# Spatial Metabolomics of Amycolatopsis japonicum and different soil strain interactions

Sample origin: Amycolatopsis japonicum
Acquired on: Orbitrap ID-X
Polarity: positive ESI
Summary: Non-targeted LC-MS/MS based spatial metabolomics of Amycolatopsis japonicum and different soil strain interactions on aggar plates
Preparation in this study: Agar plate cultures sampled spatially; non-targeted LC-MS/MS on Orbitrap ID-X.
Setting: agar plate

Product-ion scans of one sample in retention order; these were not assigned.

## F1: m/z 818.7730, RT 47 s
strong (>30%): 122.9242 242.9254 258.8993
medium (5-30%): 106.9504 174.9379 190.9116 206.8855 226.9519 234.9881 274.8734 326.8879 378.9002 394.8744 410.8478 446.8893 462.8620
weak (<5%): 124.9222 342.8580 382.7849 450.7681 466.7440 468.7390 478.8377 518.7133 520.7150 530.8538 536.6909 586.7431

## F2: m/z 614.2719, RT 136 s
strong (>30%): 614.2776
medium (5-30%): 215.0470 253.0644 255.0795 299.0682 315.0665 332.0677 355.1428 397.1372 414.1604 454.1568 468.1740 496.1653 516.6592

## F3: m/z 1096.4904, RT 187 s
strong (>30%): 229.1545 241.0812 369.1408 611.2415 612.2375 740.2891 741.2794
medium (5-30%): 226.0827 240.0986 243.1094 244.0930 258.1082 337.1125 339.2021 351.1287 354.1405 355.1259 372.1504 466.1589 483.1862 484.1748 501.1986 594.2195 595.2062 723.2638 724.2632 852.3105 869.3400

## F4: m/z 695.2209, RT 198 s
strong (>30%): 593.2009
medium (5-30%): 306.0526 324.1015 342.1108 396.0851 522.1625 550.1586
weak (<5%): 291.0710 298.0850 380.2002 382.3071 575.1934

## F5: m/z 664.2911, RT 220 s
strong (>30%): 323.1324 436.2166
medium (5-30%): 306.1060 551.2067 664.2898
weak (<5%): 86.0960 103.1074 169.0586 211.0950 277.1275 305.1212 436.1473

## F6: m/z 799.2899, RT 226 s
strong (>30%): 412.1450 686.2063 799.2908
medium (5-30%): 266.0733 282.1426 284.0854 395.1182 411.0963 429.1053 510.1463 512.1429 525.2289 540.1395 558.1474 641.1872 668.1971 669.1838
weak (<5%): 168.9689 213.1237 238.0814 319.0561 433.1725 781.2806

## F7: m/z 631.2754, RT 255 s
strong (>30%): 327.1312
medium (5-30%): 227.0789 246.0733
weak (<5%): 202.0833 205.0972

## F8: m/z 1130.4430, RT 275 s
strong (>30%): 1066.4421 1130.4431
medium (5-30%): 199.0458 230.1420 499.3995 774.5820 840.3866 923.3833

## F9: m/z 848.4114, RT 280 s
strong (>30%): 507.2555 508.2580
medium (5-30%): 114.8787 133.8817 174.1543 323.1317 390.2093 391.2186 436.2170 437.2205

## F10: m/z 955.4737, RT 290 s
strong (>30%): 355.1250 440.2142 468.2090 567.2786
medium (5-30%): 98.0242 143.9009 150.0651 227.0657 334.2353 509.1564 622.2498 696.3192 753.3398

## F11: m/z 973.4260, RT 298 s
strong (>30%): 213.0872 270.1089 398.1316 610.2112 709.2787
medium (5-30%): 136.0587 146.1378 284.1624 289.1469 295.1049 312.1548 313.1165 327.1293 341.1083 370.1310 372.4242 373.3014 380.1200 404.3824 506.5531 592.2010 678.7495 681.2845

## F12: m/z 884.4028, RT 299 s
strong (>30%): 159.0916 355.1248 884.4076
medium (5-30%): 104.9237 175.1188 360.3557 384.1884 397.3918 440.2149 468.2093 567.2828 626.7397

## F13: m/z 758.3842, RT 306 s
strong (>30%): 675.3112 758.3859
medium (5-30%): 117.8481 171.0794 286.9275

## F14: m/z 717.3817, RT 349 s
strong (>30%): 229.1585
medium (5-30%): 128.1203 144.1539 209.0936 217.1374 278.1555 281.7538 374.6874 473.2821 589.9593 711.5234 717.3853

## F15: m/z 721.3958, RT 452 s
strong (>30%): 86.0975 120.0825 273.1315 420.2026
medium (5-30%): 233.1689 245.1360 392.2037 533.2887
weak (<5%): 185.1303 325.8450 604.3231 690.4790

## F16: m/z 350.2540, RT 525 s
strong (>30%): 105.0727 115.0936 133.1042 143.0884 171.1200
medium (5-30%): 87.0623 91.0207 91.0540 92.0577 107.0516 109.0313 117.0728 135.0834

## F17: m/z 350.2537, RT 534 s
strong (>30%): 105.0734 115.0943 133.1050 143.0895 171.1210
medium (5-30%): 75.0269 87.0628 91.0213 107.0523 109.0321 117.0735 135.0843 156.1203 218.1584

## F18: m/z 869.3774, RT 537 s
strong (>30%): 98.9839 261.0373 335.0741
medium (5-30%): 173.0211 182.2274 307.0260 484.6536
weak (<5%): 98.9899 103.9693

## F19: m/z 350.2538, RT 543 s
strong (>30%): 105.0734 115.0943 133.1050 143.0896 171.1211
medium (5-30%): 75.0262 87.0628 91.0212 107.0527 109.0320 117.0737 135.0844 156.1209 350.2551
weak (<5%): 60.0617 77.0420 87.8865 115.0580 218.1587

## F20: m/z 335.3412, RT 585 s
strong (>30%): 91.0546 92.0579 93.0613 242.2770 335.3440
medium (5-30%): 59.0686 98.9842 230.8763 241.2740 243.2805
weak (<5%): 94.0650 112.0048 123.8597 123.9073 202.8793 331.2316

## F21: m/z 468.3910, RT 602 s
strong (>30%): 89.0600 133.0867 283.1775
medium (5-30%): 177.1134 239.1512
weak (<5%): 151.0973 195.1236 269.8482 283.2089 294.8347 296.2985 305.0054 327.2901 378.9578 381.2590 413.8442

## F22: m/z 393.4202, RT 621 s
strong (>30%): 393.4212
medium (5-30%): 79.0253 89.0596 98.9837 133.0854 155.0102 195.1225 376.2574
weak (<5%): 322.2050

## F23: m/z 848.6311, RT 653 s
strong (>30%): 89.0599 133.0866
medium (5-30%): 131.0709 175.0978 177.1134 205.1078 221.1396 635.3894 848.6223
weak (<5%): 103.0392 113.0609 117.0914 265.1660 322.8379

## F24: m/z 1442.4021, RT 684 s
strong (>30%): 149.0448 285.0102 299.0625 355.0701 356.0710 359.0287
medium (5-30%): 167.0557 221.0838 223.0644 225.0432 226.0437 239.0948 268.9786 281.0512 286.0116 300.0623 301.0594 341.0188 342.0174 357.0689 360.0295 361.0259 371.1017 372.1038 429.0895 430.0908 431.0879 445.1202

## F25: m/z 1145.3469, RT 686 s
strong (>30%): 285.0100 299.0618 355.0695 356.0704 359.0279
medium (5-30%): 149.0444 167.0555 221.0838 223.0631 225.0429 268.9782 281.0514 286.0104 287.0074 300.0631 301.0607 341.0176 342.0182 357.0675 360.0284 361.0270 371.1007 372.0999 429.0885 430.0894 431.0872 445.1202 447.1166

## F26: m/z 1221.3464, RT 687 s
strong (>30%): 285.0106 299.0625 355.0699 356.0709 359.0289
medium (5-30%): 149.0448 163.9102 216.2411 221.0851 223.0627 225.0431 239.0939 268.9779 281.0513 282.0515 286.0114 300.0613 311.9941 324.9853 341.0198 360.0278 371.1004 372.1006 415.0352 429.0880 430.0916 733.0771 907.3747

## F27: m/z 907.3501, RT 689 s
strong (>30%): 907.3474
medium (5-30%): 149.0438 221.0839 225.0430 239.0945 281.0507 285.0090 299.0619 341.0179 355.0686 356.0701 359.0275 360.0295 429.0879 430.0885 515.1968
weak (<5%): 150.0453 167.0545 222.0851 227.0243 240.0957 286.0092 300.0621 342.0199 418.9970 839.5753

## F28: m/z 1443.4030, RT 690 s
strong (>30%): 285.0096 299.0619 355.0693 356.0699 359.0278
medium (5-30%): 149.0449 167.0555 221.0849 223.0637 225.0431 239.0949 268.9781 281.0508 282.0517 286.0104 287.0074 300.0625 301.0597 341.0178 357.0674 360.0280 361.0256 371.1006 372.1009 429.0883 430.0891 431.0865 445.1221

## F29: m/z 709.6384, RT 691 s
strong (>30%): 89.0607 133.0878 327.2069
medium (5-30%): 87.0449 90.0640 134.0910 177.1147 328.2102 439.2112 440.2116 461.3128 495.2749 496.2784 551.3380 552.3420 608.4047 664.4700 709.6465
weak (<5%): 165.0040 239.1523 284.1816 464.8224 513.5653 630.4637

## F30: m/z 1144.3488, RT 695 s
strong (>30%): 285.0100 299.0619 355.0692 359.0278
medium (5-30%): 149.0447 223.0636 225.0431 268.9785 281.0519 303.0208 324.9857 341.0176 344.9749 371.1004 429.0885 445.1190
weak (<5%): 167.0554 221.0844 227.0217 239.0946 266.9977 283.0309 342.9968 373.0779 415.0348 428.0072 503.1031 559.5137

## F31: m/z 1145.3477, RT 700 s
strong (>30%): 285.0098 299.0619 355.0693 356.0697 357.0670 359.0275 371.1008
medium (5-30%): 149.0448 167.0555 223.0639 225.0422 268.9784 281.0513 286.0096 287.0082 300.0618 301.0595 341.0171 342.0157 343.0121 360.0282 361.0255 372.1012 373.0954 429.0874 430.0882 431.0859 445.1188

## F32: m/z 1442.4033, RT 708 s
strong (>30%): 285.0095 299.0615 355.0691 359.0277 429.0877
medium (5-30%): 149.0442 167.0547 221.0838 223.0623 225.0430 227.0213 239.0941 268.9780 281.0510 324.9868 341.0176 344.9758 371.1001 415.0367 445.1190
weak (<5%): 283.0300 295.1027 342.9946 373.0791 503.1058 548.0192

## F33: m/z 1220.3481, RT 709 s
strong (>30%): 149.0447 285.0102 299.0621 355.0701 356.0708 357.0683 359.0291 429.0895
medium (5-30%): 167.0562 221.0847 223.0636 225.0423 239.0966 268.9780 269.9801 281.0506 282.0525 286.0110 300.0631 301.0617 341.0183 360.0291 361.0276 371.1008 372.1033 430.0898 431.0883 559.5176

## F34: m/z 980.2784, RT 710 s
strong (>30%): 149.0450 221.0851 225.0438 239.0956 281.0520 299.0628 300.0633 355.0703 356.0706 359.0288 360.0289 429.0902 430.0912
medium (5-30%): 167.0553 222.0858 226.0434 240.0948 268.9794 282.0527 285.0110 341.0193 342.0191 344.9753 345.9777 415.0380 416.0376 503.1103 504.1099

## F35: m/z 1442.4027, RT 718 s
strong (>30%): 285.0097 299.0620 355.0695 359.0279 429.0882
medium (5-30%): 149.0444 167.0553 221.0846 223.0634 225.0428 227.0209 239.0946 268.9780 281.0515 324.9868 341.0175 344.9762 371.1004 415.0354
weak (<5%): 283.0302 295.1032 297.0844 303.0221 342.9963 373.0800 429.1492 445.1193 503.1046

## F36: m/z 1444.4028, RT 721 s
strong (>30%): 149.0443 285.0099 299.0619 355.0695 356.0699 357.0675 359.0281 360.0283 429.0891
medium (5-30%): 167.0553 221.0842 223.0636 225.0427 268.9785 281.0514 282.0530 286.0100 287.0082 300.0630 301.0592 341.0176 342.0182 358.0670 361.0262 371.1006 372.1017 430.0895 431.0875

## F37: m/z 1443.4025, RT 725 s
strong (>30%): 285.0099 299.0618 355.0693 356.0701 359.0280 429.0889
medium (5-30%): 149.0444 167.0552 221.0843 223.0630 225.0428 227.0221 239.0944 268.9783 281.0514 286.0099 287.0070 300.0628 301.0595 341.0176 357.0671 360.0284 361.0268 371.1005 372.1004 430.0902 431.0868 445.1222

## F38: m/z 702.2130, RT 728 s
strong (>30%): 89.0613 133.0886 223.0688 299.0690 355.0780 359.0367 503.3182
medium (5-30%): 87.0457 89.0544 91.0590 167.0591 177.1161 225.0481 268.9845 285.0166 297.0900 355.0236 371.1095 373.0887 429.0990 445.1309
weak (<5%): 131.0729 221.1435 227.0273 239.1006 343.0052 358.9820 459.2922

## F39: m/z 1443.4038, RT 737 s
strong (>30%): 285.0098 299.0620 355.0695 356.0702 359.0281 429.0883
medium (5-30%): 149.0444 167.0553 221.0843 223.0632 225.0427 239.0947 268.9779 281.0517 282.0525 286.0100 287.0082 300.0619 301.0597 341.0184 357.0680 360.0281 361.0262 371.1005 372.1008 430.0889 431.0866 445.1193

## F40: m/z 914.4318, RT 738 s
strong (>30%): 119.0850 869.3702
medium (5-30%): 223.0511 226.9860 263.0826 277.1593 341.1284 395.2372 515.1419 539.1736 555.1643 633.2144 673.2444 751.2922 791.3200
weak (<5%): 133.0854 317.1893 359.1430 381.1616 459.2071

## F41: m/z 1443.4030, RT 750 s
strong (>30%): 285.0099 299.0618 355.0693 356.0701 359.0280 429.0887
medium (5-30%): 149.0443 167.0551 221.0842 223.0632 225.0428 227.0222 239.0948 268.9776 281.0513 286.0099 287.0065 300.0626 341.0178 357.0668 360.0285 361.0253 371.1006 372.1014 415.0345 430.0891 431.0885 445.1196

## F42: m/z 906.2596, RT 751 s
strong (>30%): 149.0442 221.0837 239.0944 285.0096 299.0614 355.0688 359.0273 429.0879
medium (5-30%): 167.0545 225.0428 227.0220 268.9776 281.0508 295.1028 324.9854 341.0173 342.9955 344.9758 400.9838 415.0357 418.9938
weak (<5%): 209.0142 283.0307 303.0200 359.0796 369.1226 373.0798 503.1059

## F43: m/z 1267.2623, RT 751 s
strong (>30%): 149.0447 221.0845 225.0432 239.0952 460.9519 534.9697 790.8902 878.9545 967.0278
medium (5-30%): 167.0553 281.0507 344.9754 400.9844 418.9948 461.9535 462.9487 536.9684 668.9590 669.9556 670.9514 730.9185 744.9751 788.8917 789.8900 804.9406 864.9092 893.0078 952.9804

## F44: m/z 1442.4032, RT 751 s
strong (>30%): 285.0097 299.0619 355.0691 359.0277
medium (5-30%): 149.0442 167.0551 221.0846 225.0427 227.0224 268.9783 281.0507 283.0302 324.9879 341.0175 371.1002 373.0806 415.0357 429.0876 445.1207 503.1042
weak (<5%): 223.0638 239.0935 266.9991 303.0196 344.9793 418.9904 1124.8361 1428.7383

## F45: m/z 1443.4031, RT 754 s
strong (>30%): 285.0098 299.0620 355.0690 356.0696 359.0275 429.0880
medium (5-30%): 149.0447 167.0555 221.0842 223.0632 225.0431 239.0945 268.9782 281.0512 282.0520 286.0103 300.0629 324.9851 341.0179 342.0188 357.0673 360.0278 361.0255 371.1005 372.1017 430.0891 431.0870 445.1195

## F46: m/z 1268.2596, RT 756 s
strong (>30%): 149.0447 167.0552 221.0845 239.0951 418.9957 460.9528 534.9729 536.9683 670.9557 789.8908 790.8862 864.9017 878.9592
medium (5-30%): 222.0859 225.0428 281.0512 299.0631 344.9763 461.9525 535.9716 596.9365 668.9586 730.9186 744.9791 788.8887 804.9391 952.9790 967.0260

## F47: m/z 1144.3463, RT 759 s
strong (>30%): 285.0095 299.0615 355.0688 359.0273 429.0878
medium (5-30%): 149.0444 223.0633 225.0426 268.9779 281.0510 341.0171 371.1000 445.1192
weak (<5%): 167.0549 221.0843 227.0220 239.0945 283.0300 297.0827 303.0200 324.9860 342.9960 344.9755 373.0795 415.0354 503.1054

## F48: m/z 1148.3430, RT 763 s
strong (>30%): 285.0091 299.0613 355.0688 356.0695 357.0671 359.0271 360.0277 361.0253 431.0870
medium (5-30%): 149.0438 223.0629 225.0420 268.9777 281.0506 282.0515 286.0095 287.0070 300.0617 301.0591 341.0172 343.0142 358.0676 362.0249 371.1003 372.1010 373.0967 429.0877 430.0897

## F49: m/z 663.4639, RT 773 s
strong (>30%): 663.4701
medium (5-30%): 383.1432 439.2068 495.2700 551.3336 607.3961
weak (<5%): 89.0602 327.0819 495.3463 607.4850

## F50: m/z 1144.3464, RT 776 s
strong (>30%): 285.0099 299.0620 355.0696 359.0281 429.0887
medium (5-30%): 149.0446 223.0637 225.0429 268.9782 281.0514 341.0178 371.1007 445.1200
weak (<5%): 167.0553 221.0843 227.0221 239.0948 283.0311 297.0825 303.0203 324.9866 342.9969 344.9763 373.0801 415.0367 503.1072

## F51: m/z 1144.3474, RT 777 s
strong (>30%): 285.0095 299.0615 355.0689 356.0696 357.0670 359.0274
medium (5-30%): 149.0443 223.0634 225.0424 268.9776 281.0510 282.0518 286.0099 287.0078 300.0618 301.0592 341.0175 342.0182 358.0675 360.0276 361.0256 371.1001 372.1010 373.0960 429.0878 430.0885 431.0867 432.0865
